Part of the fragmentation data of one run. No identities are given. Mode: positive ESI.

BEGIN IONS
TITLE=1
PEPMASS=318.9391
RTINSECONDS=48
151.091 5
203.000 5
261.147 8
275.214 6
281.274 10
284.026 8
300.984 100
302.042 9
END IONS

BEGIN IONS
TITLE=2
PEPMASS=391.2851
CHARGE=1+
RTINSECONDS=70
71.045 19
113.114 29
148.936 100
167.003 27
261.049 20
279.217 100
END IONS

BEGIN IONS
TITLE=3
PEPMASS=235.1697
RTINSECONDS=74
123.055 4
128.933 43
137.159 11
151.075 6
157.154 8
165.107 18
175.072 5
177.080 6
179.141 58
189.154 48
191.159 22
193.082 7
207.204 13
217.220 100
END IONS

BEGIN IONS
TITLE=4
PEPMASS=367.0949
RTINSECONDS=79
255.298 4
291.228 6
309.028 100
323.101 6
340.147 31
349.127 21
END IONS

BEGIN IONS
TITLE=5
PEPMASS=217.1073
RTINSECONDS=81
85.094 7
119.031 5
129.040 6
129.933 10
147.047 11
155.074 35
172.972 79
175.036 4
199.042 100
END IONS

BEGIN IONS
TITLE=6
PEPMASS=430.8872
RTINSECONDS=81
208.975 21
210.869 9
265.254 4
318.837 37
320.888 100
339.256 5
342.025 8
343.072 7
348.941 6
352.983 5
360.127 5
360.941 7
373.042 8
395.177 7
404.097 9
408.296 5
413.025 39
414.061 8
END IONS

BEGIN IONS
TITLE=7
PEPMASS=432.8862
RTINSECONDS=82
109.142 6
141.043 8
181.101 11
183.025 7
209.011 9
210.971 17
262.171 14
269.287 6
289.166 9
292.730 8
317.953 7
318.936 22
320.189 9
321.053 97
322.962 100
333.227 12
344.744 17
359.135 6
360.236 9
369.109 12
371.193 6
372.926 28
379.354 10
390.074 10
408.148 6
415.175 64
416.358 25
419.915 9
END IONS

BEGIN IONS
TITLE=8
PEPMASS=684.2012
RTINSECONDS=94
341.241 21
355.209 14
429.222 100
445.231 4
485.184 4
503.276 4
586.739 4
610.484 8
620.941 5
621.691 6
640.234 8
649.558 4
666.557 4
END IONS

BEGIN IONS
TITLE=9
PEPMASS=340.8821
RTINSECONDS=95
128.942 8
137.950 5
209.116 10
243.226 21
245.146 10
281.163 5
283.204 36
295.111 12
297.093 37
297.901 6
299.016 10
309.145 16
311.274 5
322.716 100
324.109 7
327.013 6
END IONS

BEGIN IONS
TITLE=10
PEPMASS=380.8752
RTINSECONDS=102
96.951 12
140.094 9
202.216 9
238.164 6
293.269 17
299.071 13
321.106 19
322.278 8
327.353 9
345.196 9
363.104 100
END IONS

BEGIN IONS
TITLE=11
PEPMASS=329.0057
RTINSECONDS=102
99.058 8
165.101 6
169.181 5
175.002 12
186.991 9
223.060 5
241.083 4
251.030 89
252.963 100
271.101 9
286.019 4
311.019 16
END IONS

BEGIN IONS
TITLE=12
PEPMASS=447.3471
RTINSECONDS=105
83.011 5
99.066 10
141.036 46
148.965 9
167.019 8
224.071 6
287.065 10
289.093 63
307.334 20
359.191 15
361.945 5
363.062 9
384.783 5
402.055 7
411.287 7
429.372 22
430.328 33
431.265 100
432.240 12
438.488 9
END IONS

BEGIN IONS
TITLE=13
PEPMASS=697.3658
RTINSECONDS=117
323.324 100
340.071 11
532.066 13
535.457 9
541.394 16
590.068 6
611.377 35
612.860 22
616.084 25
620.009 6
634.937 24
635.749 9
639.574 6
653.061 30
654.420 5
670.922 25
671.861 7
679.162 18
680.510 54
END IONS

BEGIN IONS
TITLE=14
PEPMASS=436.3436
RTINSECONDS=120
274.069 4
322.980 9
325.006 6
351.999 7
377.215 10
377.864 7
391.319 100
393.034 10
418.897 14
427.803 5
END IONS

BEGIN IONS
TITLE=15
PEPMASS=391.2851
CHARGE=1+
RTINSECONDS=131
71.085 8
113.044 26
148.927 100
167.025 20
261.112 22
278.124 5
279.173 73
373.252 7
END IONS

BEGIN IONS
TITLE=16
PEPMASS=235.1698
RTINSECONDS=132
99.062 4
103.041 7
107.110 9
112.998 21
119.009 5
128.937 42
149.051 15
175.921 18
179.114 14
191.053 16
193.896 9
207.141 17
217.165 100
END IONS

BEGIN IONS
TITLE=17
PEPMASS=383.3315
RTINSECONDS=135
107.009 9
151.095 20
164.981 12
165.982 8
179.094 7
205.168 10
211.095 10
229.150 11
244.182 8
247.253 27
264.848 12
267.228 11
289.192 11
292.850 18
298.092 9
322.942 43
324.991 16
325.851 18
327.203 21
328.084 11
337.225 24
339.090 19
347.311 7
354.220 26
357.005 17
361.070 13
364.945 100
365.817 56
END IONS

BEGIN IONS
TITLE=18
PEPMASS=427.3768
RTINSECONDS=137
111.032 8
129.107 17
185.213 23
203.108 14
251.256 4
269.224 100
287.188 26
297.190 6
315.344 15
329.015 10
344.108 5
362.247 6
367.328 4
368.277 6
383.310 6
409.214 7
END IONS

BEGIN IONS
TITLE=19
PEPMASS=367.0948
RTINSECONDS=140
279.170 6
308.293 11
309.110 100
309.935 5
323.080 13
324.005 5
325.846 6
339.308 7
340.192 54
341.146 7
348.353 10
349.197 35
END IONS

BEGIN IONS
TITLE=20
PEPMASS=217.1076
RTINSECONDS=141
85.101 7
129.004 9
130.053 9
155.090 37
158.056 9
158.964 6
173.097 76
175.125 11
176.013 6
199.161 100
END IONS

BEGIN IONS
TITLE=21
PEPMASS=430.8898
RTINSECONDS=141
208.977 14
210.955 8
285.249 6
315.310 6
318.970 39
320.924 100
340.958 8
342.096 10
343.175 14
347.262 9
358.998 4
369.086 4
371.092 6
373.020 11
386.875 5
395.451 6
408.288 10
413.150 29
414.244 6
END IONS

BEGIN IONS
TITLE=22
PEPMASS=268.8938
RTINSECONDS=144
107.125 4
129.029 12
139.165 15
151.180 5
153.198 17
155.167 10
163.114 8
210.260 18
211.128 4
223.091 8
233.196 29
237.226 11
240.139 12
251.105 100
END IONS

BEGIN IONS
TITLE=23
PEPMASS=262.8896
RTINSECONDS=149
123.029 25
129.054 40
132.075 90
136.038 15
164.921 100
181.017 82
183.072 30
205.047 54
219.935 52
221.204 50
246.212 19
END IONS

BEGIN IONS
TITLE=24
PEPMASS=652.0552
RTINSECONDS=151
345.104 4
369.133 25
447.676 5
449.061 100
554.197 6
590.108 8
634.456 4
635.631 10
END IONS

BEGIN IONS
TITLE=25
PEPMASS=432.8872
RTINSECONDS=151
98.947 19
113.098 6
127.059 7
211.047 12
278.889 6
293.318 10
313.199 14
319.012 12
320.991 100
322.985 67
343.143 9
344.038 11
351.403 6
359.367 7
369.257 13
370.355 14
373.164 22
379.283 6
387.132 10
388.805 15
390.780 7
391.772 9
396.429 10
398.193 9
401.315 8
409.439 7
415.242 92
416.049 18
END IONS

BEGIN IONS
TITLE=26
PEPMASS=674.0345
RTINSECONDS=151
279.198 7
347.154 42
358.150 49
381.656 16
429.856 33
471.197 41
517.719 54
546.972 36
562.167 100
562.930 9
572.948 33
573.929 11
590.022 18
594.461 20
630.370 10
631.175 9
636.804 21
645.292 18
648.270 11
655.801 27
656.610 7
658.088 15
665.850 16
END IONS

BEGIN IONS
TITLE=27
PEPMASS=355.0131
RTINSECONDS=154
124.107 26
180.850 19
200.089 14
203.258 13
220.162 23
225.210 13
226.928 11
240.958 17
255.188 41
257.026 55
267.032 26
273.055 55
284.968 24
293.135 34
294.911 100
296.144 67
309.175 40
313.011 29
325.166 17
336.172 35
337.202 50
338.000 12
END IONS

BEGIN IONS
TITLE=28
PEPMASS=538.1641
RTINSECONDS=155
281.215 9
283.083 13
301.170 9
391.230 4
398.097 5
408.418 4
409.103 5
411.362 4
418.127 7
439.824 5
440.718 4
494.180 9
496.506 7
503.864 7
505.219 48
520.503 34
521.295 100
END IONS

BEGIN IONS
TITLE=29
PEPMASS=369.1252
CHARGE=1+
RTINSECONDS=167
113.981 4
160.010 100
160.992 69
161.964 82
208.056 25
209.036 17
210.022 4
232.004 5
233.032 5
234.018 6
336.125 21
337.138 18
END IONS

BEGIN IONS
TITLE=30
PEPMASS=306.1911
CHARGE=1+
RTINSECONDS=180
70.054 18
101.068 9
109.148 7
111.051 5
113.081 4
115.085 18
125.019 28
143.052 31
165.166 6
166.114 5
169.050 14
174.145 8
185.166 7
201.074 6
208.223 5
215.113 24
220.113 5
225.156 18
232.221 53
242.119 4
243.198 50
251.085 100
261.085 44
262.279 6
271.135 23
274.150 5
288.218 92
289.150 63
END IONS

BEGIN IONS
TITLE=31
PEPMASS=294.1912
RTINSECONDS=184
98.993 6
101.072 36
121.025 15
122.978 38
131.013 6
181.042 29
220.092 23
230.993 100
248.139 6
249.163 7
258.189 5
276.154 82
277.213 12
END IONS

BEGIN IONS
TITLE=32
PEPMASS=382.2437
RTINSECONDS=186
95.089 4
97.089 9
98.982 6
101.005 7
113.029 5
131.035 6
285.241 5
291.346 5
294.297 6
308.299 19
319.235 14
336.274 5
337.248 17
350.305 6
364.250 100
365.245 7
END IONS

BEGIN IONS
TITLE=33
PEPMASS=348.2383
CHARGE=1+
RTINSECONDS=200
97.015 14
109.134 7
112.951 40
123.034 8
125.075 6
126.984 10
128.856 11
157.007 29
167.049 26
185.125 39
208.989 9
216.133 15
225.216 8
249.134 12
251.092 31
255.203 10
259.100 8
267.036 24
274.266 15
285.198 100
286.304 8
303.232 17
303.936 18
305.267 7
313.361 8
316.142 12
330.192 48
331.247 34
END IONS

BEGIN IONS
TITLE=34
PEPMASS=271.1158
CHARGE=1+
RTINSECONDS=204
83.051 5
113.010 10
122.958 25
124.923 10
137.011 37
138.164 4
139.056 33
171.063 11
181.186 12
183.173 7
197.070 100
211.239 4
239.090 22
253.198 19
END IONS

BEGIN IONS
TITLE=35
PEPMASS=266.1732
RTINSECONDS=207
128.918 17
135.138 10
138.105 10
142.071 6
148.167 7
149.107 7
150.055 10
161.166 8
171.094 8
179.915 7
203.151 7
206.083 5
207.207 8
209.213 15
221.205 24
222.192 20
230.184 11
231.139 6
234.077 29
238.290 30
247.174 22
248.057 100
249.045 33
END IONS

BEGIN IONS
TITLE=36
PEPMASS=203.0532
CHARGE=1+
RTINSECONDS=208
63.001 5
76.085 7
81.039 5
131.170 41
142.897 100
145.161 14
150.171 16
154.011 9
157.142 11
171.190 12
174.994 7
184.097 23
185.161 99
END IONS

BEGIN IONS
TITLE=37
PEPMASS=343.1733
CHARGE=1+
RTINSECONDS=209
108.910 6
122.926 19
123.972 40
137.035 14
138.013 16
166.064 8
179.100 4
204.858 22
211.130 34
225.222 16
237.162 15
240.205 24
242.202 9
243.125 24
245.058 13
255.107 100
269.213 16
280.150 9
283.319 8
297.289 5
298.232 7
299.037 7
301.142 11
311.207 10
325.319 30
326.222 16
326.878 7
END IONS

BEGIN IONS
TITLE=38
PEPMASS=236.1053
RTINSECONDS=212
97.088 7
178.063 10
219.102 17
236.105 100
END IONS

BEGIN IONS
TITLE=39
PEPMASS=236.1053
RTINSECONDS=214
192.105 4
218.177 20
219.093 100
220.070 5
END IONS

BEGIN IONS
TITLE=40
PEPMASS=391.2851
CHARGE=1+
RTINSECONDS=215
71.057 12
113.044 36
148.921 100
167.025 26
260.991 18
279.216 78
373.136 5
END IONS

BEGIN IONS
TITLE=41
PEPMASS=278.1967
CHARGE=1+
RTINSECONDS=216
97.015 4
181.059 26
198.917 8
214.255 14
215.222 100
235.869 6
246.221 7
260.190 58
261.042 13
262.203 10
END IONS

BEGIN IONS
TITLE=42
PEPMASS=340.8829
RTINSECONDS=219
144.993 8
195.159 9
244.255 15
245.027 5
259.084 18
269.085 5
285.259 7
322.335 7
322.994 100
325.067 7
END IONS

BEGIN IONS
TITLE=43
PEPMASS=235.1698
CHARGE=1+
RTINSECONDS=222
97.117 7
133.143 9
161.058 5
175.057 25
177.111 6
179.084 30
189.073 5
191.178 14
217.119 100
219.162 29
END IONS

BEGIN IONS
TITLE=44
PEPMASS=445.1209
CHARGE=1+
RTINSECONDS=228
171.184 5
400.305 15
427.369 11
429.093 100
436.877 61
END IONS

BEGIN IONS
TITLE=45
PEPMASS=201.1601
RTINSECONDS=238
74.056 100
100.025 6
102.048 10
127.054 6
128.065 6
138.097 68
145.137 7
148.083 6
156.101 46
159.091 10
159.923 6
165.101 4
168.162 25
173.083 24
183.165 47
184.137 22
END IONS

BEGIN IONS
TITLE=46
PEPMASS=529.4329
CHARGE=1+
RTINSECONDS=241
286.192 100
302.308 49
313.183 7
329.214 4
397.285 6
411.458 6
453.442 67
511.396 16
512.183 5
END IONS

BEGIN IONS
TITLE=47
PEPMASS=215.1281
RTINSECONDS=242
73.952 10
95.086 5
97.061 100
99.107 21
109.019 8
120.996 27
122.943 38
127.074 9
138.006 13
139.100 7
140.116 5
155.117 15
156.164 7
157.072 15
165.024 5
179.082 12
180.964 24
187.141 5
197.147 27
198.217 7
END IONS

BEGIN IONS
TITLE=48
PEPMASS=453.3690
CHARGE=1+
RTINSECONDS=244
208.153 6
210.118 66
226.139 15
227.159 37
244.156 26
417.401 10
435.383 100
436.431 28
END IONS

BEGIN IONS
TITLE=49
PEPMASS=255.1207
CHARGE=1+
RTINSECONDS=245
123.003 40
137.055 38
137.968 5
140.095 19
153.095 4
181.051 100
195.211 22
197.143 12
199.164 11
209.243 7
219.215 8
237.181 59
END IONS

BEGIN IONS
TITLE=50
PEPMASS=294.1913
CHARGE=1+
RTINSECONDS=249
99.098 5
101.020 27
113.019 4
114.955 6
121.050 13
123.110 43
131.035 9
139.051 11
141.117 5
181.170 17
183.124 4
213.214 5
215.258 4
220.241 30
221.188 4
231.148 81
236.141 7
237.284 7
247.192 5
248.259 6
249.246 10
250.209 4
259.223 5
276.267 100
277.233 16
END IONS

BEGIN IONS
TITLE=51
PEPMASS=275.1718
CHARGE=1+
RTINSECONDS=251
89.081 5
123.118 5
179.116 5
185.097 12
187.044 6
199.041 6
215.201 4
219.074 9
228.209 14
229.259 8
230.212 14
231.226 11
233.207 6
240.268 33
241.201 10
257.274 100
258.129 66
260.931 5
END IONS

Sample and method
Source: Homo sapiens
Acquired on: LTQ Orbitrap Velos
Preparation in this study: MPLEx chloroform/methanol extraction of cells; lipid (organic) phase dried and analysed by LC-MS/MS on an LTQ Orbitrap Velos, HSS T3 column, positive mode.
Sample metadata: method: lipidomics LC-MS/MS, positive mode, HSS T3, LTQ Orbitrap Velos; material: primary lung fibroblasts; treatment: mock infection (no virus); time: 36 h
Study: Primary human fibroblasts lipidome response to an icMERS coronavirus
